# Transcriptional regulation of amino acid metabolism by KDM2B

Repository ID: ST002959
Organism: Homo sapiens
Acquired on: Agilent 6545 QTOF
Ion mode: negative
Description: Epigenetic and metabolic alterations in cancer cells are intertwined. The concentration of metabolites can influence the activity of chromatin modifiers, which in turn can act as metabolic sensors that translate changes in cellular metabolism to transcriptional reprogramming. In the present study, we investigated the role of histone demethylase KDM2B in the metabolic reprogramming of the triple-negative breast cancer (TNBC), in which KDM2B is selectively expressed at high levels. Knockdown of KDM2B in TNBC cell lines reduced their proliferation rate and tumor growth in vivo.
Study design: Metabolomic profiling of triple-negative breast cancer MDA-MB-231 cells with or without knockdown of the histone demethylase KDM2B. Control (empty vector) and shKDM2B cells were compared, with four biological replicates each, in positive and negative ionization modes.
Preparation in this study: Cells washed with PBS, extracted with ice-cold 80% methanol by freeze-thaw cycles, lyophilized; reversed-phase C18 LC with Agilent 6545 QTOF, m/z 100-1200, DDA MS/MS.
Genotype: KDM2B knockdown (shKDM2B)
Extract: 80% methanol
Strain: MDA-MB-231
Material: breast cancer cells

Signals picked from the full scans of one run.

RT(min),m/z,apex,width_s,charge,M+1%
11.04,357.1014,5.0e4,6,-,-
11.05,173.0447,8.5e4,163,-,-
11.06,250.9943,7.8e4,160,-,-
11.09,245.1396,1.9e5,5,-,-
11.09,320.9984,8.8e4,6,-,-
11.09,363.0292,6.4e4,8,-,-
11.09,287.1401,4.4e4,5,1,15
11.10,324.9930,9.9e4,49,-,-
11.10,288.9915,9.8e4,13,-,-
11.10,224.9944,7.6e4,94,-,-
11.10,423.1243,6.6e4,4,1,29
11.10,202.0185,5.3e4,6,-,-
11.11,243.1602,5.8e4,7,-,-
11.11,188.9323,4.7e4,6,-,-
11.12,259.1550,6.3e4,5,1,13
11.12,243.0056,4.2e4,5,-,-
11.12,511.2565,3.6e4,4,1,29
11.13,315.0077,6.3e4,11,-,-
11.15,227.1283,7.6e4,5,-,-
11.16,1154.2112,8.9e4,3,3,134
11.16,461.0072,4.4e4,23,-,-
11.16,409.0504,3.6e4,5,-,-
11.17,293.0041,5.2e4,37,-,-
11.17,200.9972,4.2e4,123,-,-
11.18,294.9822,2.9e5,21,-,-
11.18,273.1346,9.6e4,5,-,-
11.18,345.0178,5.3e4,63,-,-
11.19,345.1555,4.9e4,6,-,-
11.19,185.0811,4.8e4,3,-,-
11.20,407.0355,4.0e4,5,1,20
11.22,273.0168,3.0e5,228,-,-
11.22,267.0066,5.8e4,48,-,-
11.22,374.9901,4.3e4,15,-,-
11.23,236.0961,1.3e5,4,-,-
11.23,258.1713,1.2e5,5,-,-
11.23,377.0247,5.6e4,19,-,-
11.23,406.9969,4.2e4,13,-,-
11.23,206.0497,4.1e4,5,-,-
11.24,351.0086,2.0e5,172,-,-
11.24,441.0207,5.6e4,69,-,-
